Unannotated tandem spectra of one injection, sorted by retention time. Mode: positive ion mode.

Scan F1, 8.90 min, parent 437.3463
# vs [>60%]
437.348
# m [5-25%]
133.104; 135.121; 149.099; 163.118; 233.189; 235.172; 287.240; 423.371
# w [<5%]
137.129

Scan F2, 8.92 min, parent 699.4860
# vs [>60%]
699.483
# m [5-25%]
337.107
# w [<5%]
697.461

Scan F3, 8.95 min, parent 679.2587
# vs [>60%]
365.140
# s [25-60%]
337.108
# m [5-25%]
338.110; 366.142
# w [<5%]
87.045; 99.082; 108.088; 117.093; 157.121; 175.136; 233.178; 243.104; 339.119; 367.142; 677.413; 677.477

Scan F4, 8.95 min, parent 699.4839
# vs [>60%]
699.483
# w [<5%]
117.094; 175.135; 233.177; 331.215; 337.112; 338.101; 389.256; 447.301; 505.340

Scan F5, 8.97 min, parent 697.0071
# vs [>60%]
337.111
# s [25-60%]
117.090; 175.136; 186.125; 389.252; 447.305; 563.376; 679.465; 693.482

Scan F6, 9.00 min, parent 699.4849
# vs [>60%]
699.483
# w [<5%]
117.090; 175.134; 313.199; 337.106; 447.287; 563.378

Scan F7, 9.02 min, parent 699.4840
# vs [>60%]
699.482
# m [5-25%]
384.332; 401.357; 665.603
# w [<5%]
105.075; 115.076; 175.131; 331.213; 337.112; 355.302; 356.304; 385.331; 389.252; 402.350; 447.298; 621.434; 666.611; 679.470

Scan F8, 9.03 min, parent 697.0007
# vs [>60%]
384.328
# s [25-60%]
401.358; 665.601
# m [5-25%]
105.073; 117.092; 131.085; 145.106; 337.104; 355.304; 385.334; 389.251; 447.295; 563.384; 621.433; 693.465

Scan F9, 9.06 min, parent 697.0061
# vs [>60%]
384.331
# s [25-60%]
401.358; 665.606
# m [5-25%]
337.100; 355.306; 385.334; 389.257

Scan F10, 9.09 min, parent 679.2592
# vs [>60%]
365.139
# s [25-60%]
337.109
# m [5-25%]
338.110; 366.143; 381.385; 645.637; 646.638; 677.449
# w [<5%]
87.048; 99.081; 108.088; 117.091; 175.132; 339.114; 364.364; 367.146; 382.395; 663.649

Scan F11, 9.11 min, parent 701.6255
# vs [>60%]
384.331; 698.474; 699.481; 699.984
# s [25-60%]
401.358; 665.602; 698.977
# m [5-25%]
117.092; 131.088; 365.139; 385.332; 402.363; 666.608
# w [<5%]
105.074; 175.135; 337.107; 355.302; 667.605

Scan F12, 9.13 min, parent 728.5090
# vs [>60%]
728.506
# m [5-25%]
725.504; 725.836; 726.169; 726.506
# w [<5%]
117.094; 157.103; 157.122; 337.109; 389.253; 447.285; 563.387; 726.832

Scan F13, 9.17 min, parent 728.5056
# vs [>60%]
728.505
# m [5-25%]
725.834; 726.167
# w [<5%]
117.092; 175.135; 186.128; 233.176; 313.203; 389.256; 447.295; 505.344; 563.384; 621.432; 679.466; 680.487; 725.498; 726.511; 726.839

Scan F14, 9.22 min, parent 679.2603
# vs [>60%]
365.141
# s [25-60%]
337.108
# m [5-25%]
338.111; 366.144
# w [<5%]
364.361; 367.143; 381.387; 645.634; 677.410; 677.471

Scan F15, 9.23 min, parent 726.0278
# vs [>60%]
337.107
# s [25-60%]
108.088; 157.108; 331.216; 338.114; 447.297; 505.342; 621.426; 723.405
# m [5-25%]
117.093; 185.117; 186.125; 389.255; 448.305; 503.320; 563.367; 679.465; 723.604

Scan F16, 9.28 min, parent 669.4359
# vs [>60%]
669.437
# m [5-25%]
337.109; 646.428; 667.415
# w [<5%]
646.936

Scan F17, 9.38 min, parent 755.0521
# vs [>60%]
117.093; 157.103; 337.105; 389.257; 505.336; 621.430; 679.470
# s [25-60%]
338.117; 365.146; 447.289; 563.376; 564.397; 737.515

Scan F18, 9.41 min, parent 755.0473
# vs [>60%]
115.077; 389.256; 447.297
# s [25-60%]
117.093; 157.106; 175.133; 186.125; 233.179; 244.165; 337.108; 505.343; 563.386; 621.427; 622.433; 679.453; 737.505

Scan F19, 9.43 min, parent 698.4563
# vs [>60%]
698.456
# m [5-25%]
337.109; 384.334; 401.361
# w [<5%]
175.133; 675.946

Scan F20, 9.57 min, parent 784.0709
# vs [>60%]
117.090; 175.136; 389.255; 447.295; 737.504
# s [25-60%]
115.079; 157.099; 233.174; 331.211; 337.107; 371.239; 505.332; 563.370; 621.412; 679.468; 725.840; 726.169

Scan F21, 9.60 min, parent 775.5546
# vs [>60%]
117.092; 389.256; 447.296; 505.339; 563.380; 679.464
# s [25-60%]
115.078; 157.105; 157.125; 175.137; 186.126; 233.174; 313.203; 331.212; 506.344; 621.422; 680.468; 737.511

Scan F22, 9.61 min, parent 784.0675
# vs [>60%]
117.091; 186.124; 337.107; 447.298; 505.339; 563.385; 621.420; 622.432; 737.515
# s [25-60%]
313.196; 331.213; 448.299; 679.455; 725.500

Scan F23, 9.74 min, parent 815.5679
# vs [>60%]
815.567
# w [<5%]
175.141; 337.105; 338.112; 389.265; 447.290; 505.338; 563.380; 679.459

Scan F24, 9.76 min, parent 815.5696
# vs [>60%]
815.564
# w [<5%]
115.076; 117.094; 157.104; 215.144; 233.177; 313.213; 337.104; 365.137; 389.253; 447.302; 505.338; 563.383; 621.428; 622.426; 679.462; 737.509; 795.549

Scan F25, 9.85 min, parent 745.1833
# vs [>60%]
745.181
# m [5-25%]
380.244; 438.274; 737.511

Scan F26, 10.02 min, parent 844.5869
# vs [>60%]
844.587
# w [<5%]
117.092; 233.181; 337.109; 447.299; 505.339; 563.376; 621.418; 679.464

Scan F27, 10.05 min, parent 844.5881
# vs [>60%]
844.586
# w [<5%]
157.104; 157.124; 186.126; 337.103; 447.289; 621.418

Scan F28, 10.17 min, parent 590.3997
# vs [>60%]
590.400
# w [<5%]
155.054; 174.071; 175.072; 196.890; 204.090; 447.298; 587.547

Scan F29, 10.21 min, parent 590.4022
# vs [>60%]
590.401
# w [<5%]
174.068; 203.095; 249.063; 365.143; 447.296; 563.381

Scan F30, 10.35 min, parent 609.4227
# vs [>60%]
609.414
# w [<5%]
204.088; 409.767

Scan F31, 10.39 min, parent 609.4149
# vs [>60%]
609.414
# w [<5%]
155.080; 161.079; 174.070; 232.105; 233.120; 261.133; 447.289; 481.224; 505.336; 541.267; 563.380

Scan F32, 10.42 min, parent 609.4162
# vs [>60%]
609.414
# w [<5%]
155.082; 174.072; 175.068; 203.093; 232.118; 247.048; 261.140; 313.207; 389.252; 447.281; 467.316; 505.338; 563.384; 597.325

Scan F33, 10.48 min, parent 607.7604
# vs [>60%]
155.081; 232.116; 261.134; 389.251
# s [25-60%]
174.071; 175.133; 290.158; 409.267; 447.298

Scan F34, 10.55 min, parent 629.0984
# vs [>60%]
629.096
# m [5-25%]
232.113; 286.885; 621.424

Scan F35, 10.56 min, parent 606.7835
# vs [>60%]
87.046; 117.090; 157.123; 175.135
# s [25-60%]
99.081; 115.077

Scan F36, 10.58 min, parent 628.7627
# vs [>60%]
628.762
# w [<5%]
87.043; 203.094; 232.112; 233.178; 261.137; 286.881; 313.198; 365.144; 380.246; 389.253; 409.268; 447.297; 505.339; 621.410; 626.045

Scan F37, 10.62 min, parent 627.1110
# vs [>60%]
624.036
# m [5-25%]
542.009; 621.428; 623.034; 625.036
# w [<5%]
203.094; 261.136; 313.196; 389.255; 409.270; 438.293; 447.288; 478.002; 505.342; 541.013; 560.021; 563.379; 624.386

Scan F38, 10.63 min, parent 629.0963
# vs [>60%]
629.097
# w [<5%]
117.090; 174.073; 175.070; 249.063; 313.201; 351.227; 389.246; 400.275; 409.263; 438.291; 447.295; 448.300; 467.308; 496.334; 505.332; 554.873; 621.420

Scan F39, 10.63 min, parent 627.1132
# vs [>60%]
624.037
# m [5-25%]
542.013; 623.039; 625.038
# w [<5%]
174.071; 232.112; 233.178; 249.066; 261.132; 371.243; 389.248; 438.292; 447.298; 477.985; 505.331; 563.383; 621.421; 624.381

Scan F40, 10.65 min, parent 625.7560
# vs [>60%]
622.031; 623.035
# m [5-25%]
477.991; 540.008; 541.011; 558.018; 624.036
# w [<5%]
289.944; 331.954; 351.962; 393.972; 413.975; 415.975; 455.990; 475.995; 478.996; 542.016; 559.021

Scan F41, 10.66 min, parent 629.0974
# vs [>60%]
629.097
# w [<5%]
117.092; 203.096; 232.115; 286.886; 313.201; 380.244; 389.254; 409.266; 438.290; 438.795; 447.294; 487.322; 505.337; 525.353; 563.375; 564.388; 621.421

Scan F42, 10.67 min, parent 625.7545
# vs [>60%]
622.032; 623.035
# m [5-25%]
477.990; 540.007; 541.011; 558.020; 624.035
# w [<5%]
289.942; 331.953; 353.957; 393.973; 413.977; 415.973; 455.987; 475.999; 478.992; 542.011; 559.023

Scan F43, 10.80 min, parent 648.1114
# vs [>60%]
648.108
# s [25-60%]
337.105
# m [5-25%]
338.111
# w [<5%]
117.092; 157.105; 233.175; 331.214; 380.247; 389.258; 409.265; 438.289; 447.293; 458.309; 505.337; 564.381; 621.429

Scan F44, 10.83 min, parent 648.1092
# vs [>60%]
648.110
# s [25-60%]
337.107
# w [<5%]
174.071; 203.096; 338.109; 371.245; 380.244; 389.250; 409.267; 438.286; 447.301; 467.308; 496.831; 505.331; 525.356; 563.383; 621.404; 622.422

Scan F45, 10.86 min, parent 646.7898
# vs [>60%]
337.105
# s [25-60%]
117.093; 438.284; 447.297; 505.337; 563.378; 621.422
# m [5-25%]
174.071; 186.124; 203.095; 232.112; 261.135; 331.213; 351.221; 380.247; 409.268; 496.330; 496.839

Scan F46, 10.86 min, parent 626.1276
# vs [>60%]
623.034
# m [5-25%]
541.010; 622.032; 624.037
# w [<5%]
117.092; 289.944; 331.954; 393.971; 455.994; 475.995; 477.000; 477.992; 478.992; 540.011; 542.012; 558.022; 559.021; 623.379

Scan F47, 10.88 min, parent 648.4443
# vs [>60%]
648.443
# m [5-25%]
337.106
# w [<5%]
117.092; 174.071; 351.227; 380.247; 389.251; 409.266; 409.774; 438.292; 438.795; 447.294; 448.297; 467.306; 496.826; 505.343; 563.377; 621.416

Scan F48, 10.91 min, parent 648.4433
# vs [>60%]
648.444
# m [5-25%]
337.106
# w [<5%]
117.094; 186.123; 203.096; 351.228; 380.250; 389.251; 409.267; 438.292; 447.296; 467.310; 496.330; 505.339; 506.338; 525.350; 563.381; 621.422

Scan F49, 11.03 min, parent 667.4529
# vs [>60%]
667.453
# m [5-25%]
447.302; 505.341; 563.380
# w [<5%]
380.254; 389.255; 467.810; 525.346

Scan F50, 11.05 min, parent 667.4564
# vs [>60%]
667.454
# m [5-25%]
389.253; 447.294; 496.329; 621.415
# w [<5%]
117.089; 157.107; 380.242; 390.259; 438.298; 438.790; 467.314; 467.802; 468.313; 496.837; 505.335; 525.856

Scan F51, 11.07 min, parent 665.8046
# vs [>60%]
117.092; 409.268; 447.293; 505.337; 621.418
# s [25-60%]
186.124; 380.249; 389.252; 409.772; 410.272; 438.284; 438.791; 467.310; 467.816; 496.333; 503.322; 563.391; 663.456

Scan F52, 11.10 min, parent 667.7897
# vs [>60%]
667.792
# m [5-25%]
438.288
# w [<5%]
117.094; 174.074; 175.134; 313.203; 380.247; 389.256; 409.271; 438.790; 447.295; 467.307; 467.809; 487.333; 496.329; 505.338; 563.372; 621.421

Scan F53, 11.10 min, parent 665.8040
# vs [>60%]
175.134; 351.230; 380.248; 389.251; 409.267; 447.298; 467.313; 505.340
# s [25-60%]
233.177; 313.202; 342.219; 409.776; 438.292; 448.299; 496.325; 563.383; 564.384; 621.427

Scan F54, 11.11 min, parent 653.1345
# vs [>60%]
337.105
# m [5-25%]
108.086; 115.077; 117.091; 157.121; 175.136; 233.173; 338.112; 389.258; 447.299; 505.335; 563.378; 621.418; 622.428
# w [<5%]
59.050; 87.048; 176.789; 564.380

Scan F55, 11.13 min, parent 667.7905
# vs [>60%]
667.790
# m [5-25%]
380.246; 447.293; 467.307; 563.379; 621.414
# w [<5%]
157.125; 203.095; 351.227; 371.244; 389.254; 409.270; 438.291; 438.789; 467.815; 496.339; 505.335; 525.353

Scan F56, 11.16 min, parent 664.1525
# vs [>60%]
117.093; 389.249; 409.269; 438.288; 438.792; 447.295; 467.310; 505.337; 621.420
# s [25-60%]
186.123; 313.200; 331.213; 380.248; 409.771; 467.821; 496.833; 525.351; 563.378

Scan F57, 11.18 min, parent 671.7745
# vs [>60%]
668.126; 668.459
# s [25-60%]
668.794
# m [5-25%]
286.885; 667.787; 669.127
# w [<5%]
232.112; 249.051; 263.135; 288.880; 307.102; 447.303; 505.331; 563.386; 621.425; 668.340; 669.462; 669.929

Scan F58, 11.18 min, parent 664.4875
# vs [>60%]
380.247; 409.271; 438.289; 447.294; 467.304; 505.339; 621.424
# s [25-60%]
117.092; 157.104; 175.133; 351.227; 389.253; 438.791; 467.805; 496.330; 496.828; 525.355; 563.375

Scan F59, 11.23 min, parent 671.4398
# vs [>60%]
667.788; 668.125
# s [25-60%]
668.459
# m [5-25%]
668.795; 669.130
# w [<5%]
232.114; 268.871; 286.884; 291.154; 307.104; 563.381; 621.424; 667.460; 667.606; 667.929; 668.261; 669.453; 669.928

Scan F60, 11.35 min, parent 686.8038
# vs [>60%]
686.801
# m [5-25%]
175.133; 447.296; 467.309; 621.420; 679.462
# w [<5%]
117.091; 337.107; 387.239; 389.242; 409.262; 438.282; 467.812; 496.330; 505.343; 525.348; 563.379; 622.430

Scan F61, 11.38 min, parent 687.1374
# vs [>60%]
687.139
# m [5-25%]
380.245; 409.268; 438.295; 438.788; 467.308; 505.336; 621.417; 679.467
# w [<5%]
117.091; 337.101; 389.254; 447.291; 467.813; 496.322; 525.351; 563.373; 680.472

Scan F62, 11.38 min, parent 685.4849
# vs [>60%]
389.254; 409.270; 447.292; 467.311; 505.336; 563.382; 679.466
# s [25-60%]
117.092; 186.124; 337.109; 351.225; 380.247; 438.290; 467.817; 496.329; 506.339; 554.376; 621.425

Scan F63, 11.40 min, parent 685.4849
# vs [>60%]
438.288; 447.295; 505.335; 525.352; 621.421
# s [25-60%]
117.093; 175.133; 313.197; 337.100; 371.238; 380.248; 389.252; 409.265; 409.770; 467.310; 563.377; 679.467; 680.461

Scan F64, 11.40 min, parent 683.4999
# vs [>60%]
337.105; 389.248; 409.268; 438.285; 447.289; 467.312; 505.336; 563.378; 621.419; 679.462
# s [25-60%]
117.091; 157.106; 175.132; 351.223; 365.139; 366.137; 438.785; 496.330

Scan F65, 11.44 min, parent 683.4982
# vs [>60%]
389.254; 409.267; 438.290; 447.294; 467.310; 496.331; 505.338; 563.379; 621.418; 679.462
# s [25-60%]
117.091; 365.136; 366.139; 380.246; 467.811; 496.834; 525.356; 680.463

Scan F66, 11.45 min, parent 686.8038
# vs [>60%]
686.801
# m [5-25%]
380.247; 389.252; 438.288; 447.291; 467.307; 505.335; 621.419
# w [<5%]
117.091; 157.105; 351.227; 409.267; 409.769; 438.787; 496.332; 554.377; 563.381; 679.461

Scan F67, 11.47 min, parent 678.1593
# vs [>60%]
365.136
# s [25-60%]
337.106; 438.288
# m [5-25%]
117.091; 175.134; 366.143; 380.249; 389.254; 409.270; 409.766; 438.790; 447.294; 467.311; 496.333; 496.831; 505.330; 525.350; 621.418

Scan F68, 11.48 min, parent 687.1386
# vs [>60%]
687.137
# m [5-25%]
117.092; 380.244; 389.251; 409.270; 438.291; 447.292; 467.310; 505.335; 563.375; 679.465
# w [<5%]
351.222; 409.773; 438.795; 496.327; 525.349; 554.374; 621.418

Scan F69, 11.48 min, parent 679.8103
# vs [>60%]
365.137
# s [25-60%]
337.103; 409.268; 447.293
# m [5-25%]
117.092; 233.176; 338.108; 351.223; 366.137; 380.242; 389.250; 438.286; 467.308; 496.332; 505.332; 563.383; 621.414; 677.410

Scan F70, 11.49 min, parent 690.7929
# vs [>60%]
687.136; 687.471; 687.807
# s [25-60%]
688.140
# m [5-25%]
686.807; 688.472
# w [<5%]
117.093; 203.092; 247.048; 365.154; 563.387; 621.411; 679.474; 687.031; 687.260; 687.345; 687.621; 688.813

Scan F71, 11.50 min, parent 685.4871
# vs [>60%]
409.267; 438.286; 447.294; 679.466
# s [25-60%]
117.092; 331.210; 351.227; 371.242; 380.247; 389.253; 467.308; 496.330; 496.834; 505.337; 525.356; 563.383; 621.425; 680.460

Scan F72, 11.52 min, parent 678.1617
# vs [>60%]
337.104; 365.137
# m [5-25%]
117.092; 175.133; 233.177; 338.105; 351.226; 366.139; 380.250; 389.250; 409.267; 438.285; 447.295; 467.309; 496.329; 505.342; 525.846; 563.372

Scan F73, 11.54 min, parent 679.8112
# vs [>60%]
365.137
# s [25-60%]
117.093; 337.105; 366.143; 447.295; 496.329
# m [5-25%]
186.123; 313.199; 380.248; 389.254; 409.267; 438.292; 467.308; 505.336; 525.356; 554.371; 563.368; 621.427

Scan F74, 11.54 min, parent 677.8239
# vs [>60%]
365.135
# s [25-60%]
337.105
# m [5-25%]
117.089; 157.122; 186.128; 338.106; 366.141; 380.245; 389.252; 409.267; 438.291; 447.295; 467.308; 467.812; 496.341; 505.335; 525.345; 554.370

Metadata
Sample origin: Homo sapiens
Acquired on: maXis
Preparation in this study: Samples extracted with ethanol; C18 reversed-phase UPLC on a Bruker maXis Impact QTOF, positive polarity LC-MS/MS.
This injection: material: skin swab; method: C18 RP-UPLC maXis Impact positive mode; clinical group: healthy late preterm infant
